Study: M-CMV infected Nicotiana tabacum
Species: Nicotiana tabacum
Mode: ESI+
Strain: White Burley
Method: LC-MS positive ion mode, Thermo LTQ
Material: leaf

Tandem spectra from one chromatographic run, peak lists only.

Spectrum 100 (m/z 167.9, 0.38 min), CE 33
167.8:3 151.2:44 150.0:100 149.1:41 148.1:2 140.0:18 139.1:13 136.0:2 134.8:7 133.0:2 131.8:2 131.1:3 129.9:2 123.1:8 122.0:15 121.0:40 117.1:1 111.0:2 106.8:4 94.9:2 84.9:6 83.9:28

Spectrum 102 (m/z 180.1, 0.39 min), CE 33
180.1:3 163.1:88 161.9:21 160.9:14 152.9:1 152.0:3 151.0:6 148.0:1 146.8:4 145.0:2 137.1:2 136.1:2 135.1:24 134.0:100 133.0:78 132.0:8 123.0:3 73.9:1

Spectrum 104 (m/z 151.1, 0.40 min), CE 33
151.0:35 149.2:3 134.1:5 133.0:39 131.9:47 131.0:4 124.0:13 123.0:100 122.0:12 113.8:1 109.1:4 107.0:5 104.9:4 104.0:3 89.0:5

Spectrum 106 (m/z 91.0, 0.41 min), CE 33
90.9:100 74.0:3 73.0:10 72.1:1 61.7:3

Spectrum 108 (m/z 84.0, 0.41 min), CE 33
83.9:100 83.1:2

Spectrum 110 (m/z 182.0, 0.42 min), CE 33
165.0:3 163.9:23 163.2:7 162.1:3 161.0:1 148.8:3 136.1:5 135.1:39 134.1:100 133.1:50

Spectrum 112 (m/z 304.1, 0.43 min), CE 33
286.9:100 285.8:6 199.0:18 111.0:2

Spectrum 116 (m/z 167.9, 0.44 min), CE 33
167.9:4 151.0:50 149.9:100 149.0:45 141.1:2 140.0:24 139.0:11 136.0:3 134.9:7 131.9:4 130.9:2 130.0:2 125.9:2 124.9:3 123.2:8 122.0:17 120.9:50 111.0:2 106.8:3 85.0:11 83.9:35 60.8:2

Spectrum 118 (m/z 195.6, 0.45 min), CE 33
181.8:3 179.1:15 178.1:54 177.2:74 167.9:6 167.1:13 164.0:36 162.9:100 153.1:3 152.0:3 151.0:6 150.2:8 149.1:8 139.0:4 138.0:4 135.9:4 135.1:8 134.0:9 133.0:9 122.2:2 121.0:2 88.9:7

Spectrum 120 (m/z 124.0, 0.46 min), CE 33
124.0:71 106.8:100 106.0:6 95.0:4 80.9:1 78.9:2 67.7:10 56.9:2

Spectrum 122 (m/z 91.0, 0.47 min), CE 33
90.8:100 74.9:1 73.8:4 72.9:9 72.1:1 62.0:2 59.0:1

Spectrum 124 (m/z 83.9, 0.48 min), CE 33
83.8:100 82.9:1

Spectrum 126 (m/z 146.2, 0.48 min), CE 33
146.0:5 129.0:100 127.0:4 112.0:13 74.9:23 71.8:44 57.9:3

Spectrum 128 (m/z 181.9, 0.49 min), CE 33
180.1:1 165.0:4 163.9:26 163.2:8 162.0:3 161.1:2 148.9:2 136.0:4 135.0:41 133.9:100 133.0:56

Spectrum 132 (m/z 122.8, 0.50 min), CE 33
123.0:79 112.0:2 105.9:3 104.8:100 103.8:6 94.9:4 93.8:5 81.0:2 78.8:3

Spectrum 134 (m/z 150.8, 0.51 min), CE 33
150.9:8 132.8:100 123.1:4

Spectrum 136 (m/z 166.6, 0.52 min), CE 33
166.9:10 152.8:2 152.0:1 150.0:2 148.9:89 148.0:100 146.6:1 138.9:14 138.0:10 134.8:18 133.9:4 129.7:2 125.0:2 124.1:3 123.1:9 122.3:2 121.1:21 120.1:12 119.0:2 108.9:2 107.0:1 100.9:1

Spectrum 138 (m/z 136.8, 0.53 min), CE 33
137.0:100 118.8:33 117.8:83 117.0:3 115.8:4 109.0:20 107.8:13 104.0:4 103.0:2 100.9:3 99.9:3 94.9:6 92.9:40 90.8:5 90.0:5 88.8:4 81.1:4

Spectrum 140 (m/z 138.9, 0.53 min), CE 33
139.1:50 129.4:19 126.9:10 121.9:4 120.8:100 119.9:22 110.9:15 110.0:7 108.9:6 103.0:2 101.0:4 99.9:2 98.9:3 96.9:5 95.9:3 94.9:11 93.8:7 92.8:32 84.0:1 82.9:4 80.9:2 68.8:7

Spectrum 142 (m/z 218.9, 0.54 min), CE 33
218.8:52 200.9:100

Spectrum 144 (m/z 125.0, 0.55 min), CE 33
125.0:54 122.0:1 114.9:1 109.0:5 107.9:6 106.8:100 105.8:5 104.9:1 98.9:2 97.9:3 96.9:8 95.9:2 93.0:1 84.8:4 81.8:2 80.9:3 68.9:2 67.9:3

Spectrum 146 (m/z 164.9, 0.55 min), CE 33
164.9:9 146.9:100 137.0:1 135.9:1 133.9:1 132.9:23 131.9:7 130.9:3 123.1:1 121.0:2 119.1:1 118.0:1 106.9:6 105.9:3

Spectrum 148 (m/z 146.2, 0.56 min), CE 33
146.1:5 132.9:2 129.0:100 126.9:2 114.8:12 112.1:13 101.0:3 75.0:23 71.8:47 57.9:3

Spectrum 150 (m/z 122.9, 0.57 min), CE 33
122.9:5 104.7:100

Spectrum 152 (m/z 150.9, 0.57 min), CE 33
151.0:7 133.0:100 123.0:1

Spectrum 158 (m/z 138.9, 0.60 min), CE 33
139.0:15 129.6:6 122.0:2 120.9:100 119.9:19 118.8:1 110.9:3 110.0:1 96.9:1 95.0:4 92.8:3 68.9:2

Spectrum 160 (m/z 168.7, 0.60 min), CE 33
150.9:1 141.1:2 122.8:100

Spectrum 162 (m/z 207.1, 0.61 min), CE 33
122.8:100

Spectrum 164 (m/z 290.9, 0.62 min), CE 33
206.9:100 122.9:1

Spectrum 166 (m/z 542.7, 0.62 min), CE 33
458.6:100 374.6:7 290.9:18 206.9:2

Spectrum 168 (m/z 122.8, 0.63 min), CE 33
122.8:100 105.0:1

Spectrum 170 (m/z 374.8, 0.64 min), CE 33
290.9:100 206.9:1

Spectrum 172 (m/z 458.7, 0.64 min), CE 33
374.7:26 290.8:100 206.9:13

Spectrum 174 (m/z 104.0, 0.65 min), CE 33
103.9:100

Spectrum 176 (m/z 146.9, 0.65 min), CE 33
130.0:100 101.1:2

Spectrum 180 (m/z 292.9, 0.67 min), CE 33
147.0:100 130.0:8 106.0:3

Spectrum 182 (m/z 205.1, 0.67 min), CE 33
188.0:4 187.1:100 186.1:11 170.0:32 169.2:8 168.4:1

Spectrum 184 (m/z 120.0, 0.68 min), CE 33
119.9:39 101.8:100 73.9:84

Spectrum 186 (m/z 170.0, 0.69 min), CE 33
153.0:6 152.0:95 151.0:13 142.1:2 141.0:12 134.0:8 133.1:1 124.1:1 122.9:7 101.8:4 99.9:1 89.0:1 78.9:4 77.8:100 74.7:1 73.7:34 71.8:1 55.9:5

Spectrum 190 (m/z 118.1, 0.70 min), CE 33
117.9:100 100.0:2 98.9:1

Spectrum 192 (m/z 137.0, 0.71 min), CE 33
137.0:8 118.8:100 117.9:2 109.0:15 108.3:5 100.9:1 99.9:1 95.0:1 93.0:3 90.8:37 89.9:1

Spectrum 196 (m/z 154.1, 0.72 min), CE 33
136.9:100 135.9:9 135.0:3 124.9:2 109.0:1 107.0:1

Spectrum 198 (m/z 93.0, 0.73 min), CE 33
92.9:57 74.9:100 56.8:11

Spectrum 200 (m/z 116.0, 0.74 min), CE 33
115.9:100 96.9:1 69.9:41

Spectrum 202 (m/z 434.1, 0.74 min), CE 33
416.9:100 255.1:49 163.0:1

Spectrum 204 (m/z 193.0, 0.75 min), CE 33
174.9:12 174.2:2 164.9:5 164.3:3 156.9:81 146.9:100 139.0:4 129.0:4 95.0:2

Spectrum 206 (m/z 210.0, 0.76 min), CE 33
193.0:100

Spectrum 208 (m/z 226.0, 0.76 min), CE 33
125.0:6 124.0:100 103.9:1 102.8:21 84.9:2

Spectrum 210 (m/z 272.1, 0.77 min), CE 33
255.0:100

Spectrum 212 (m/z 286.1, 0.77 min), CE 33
269.0:4 251.1:6 123.8:100

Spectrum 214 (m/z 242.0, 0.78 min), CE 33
224.9:26 224.0:100 207.0:16 206.4:5 205.5:1 189.1:23

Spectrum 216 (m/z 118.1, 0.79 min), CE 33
117.9:60 100.9:100 100.0:21 71.0:1

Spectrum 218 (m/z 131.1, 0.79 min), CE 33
131.0:13 114.0:100 113.1:2 71.9:1

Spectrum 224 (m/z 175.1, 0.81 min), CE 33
158.1:3 157.0:33 156.1:1 139.9:2 139.0:1 130.0:1 128.9:85 128.1:24 115.9:3 114.9:2 113.0:2 111.9:100 83.9:5 69.9:2

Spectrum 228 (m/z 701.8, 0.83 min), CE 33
373.1:100

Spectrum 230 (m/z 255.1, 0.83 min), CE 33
122.9:100

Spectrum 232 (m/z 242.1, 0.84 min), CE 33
224.9:21 224.1:100 206.9:14 206.2:3 189.0:13

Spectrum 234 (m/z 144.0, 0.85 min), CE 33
143.9:31 127.0:3 126.0:3 124.9:8 114.9:2 96.9:2 85.0:2 83.9:100

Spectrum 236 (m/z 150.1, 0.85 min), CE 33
150.0:100 133.0:2 131.8:4 130.9:2 123.0:5 122.2:1

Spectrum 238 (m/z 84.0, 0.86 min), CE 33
83.9:100

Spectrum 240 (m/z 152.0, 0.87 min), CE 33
134.9:100 133.0:2 124.1:3 123.0:11

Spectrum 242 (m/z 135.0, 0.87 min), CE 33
135.0:19 117.0:13 115.8:7 106.6:38 88.8:100

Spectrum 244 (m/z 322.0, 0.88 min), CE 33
277.9:100
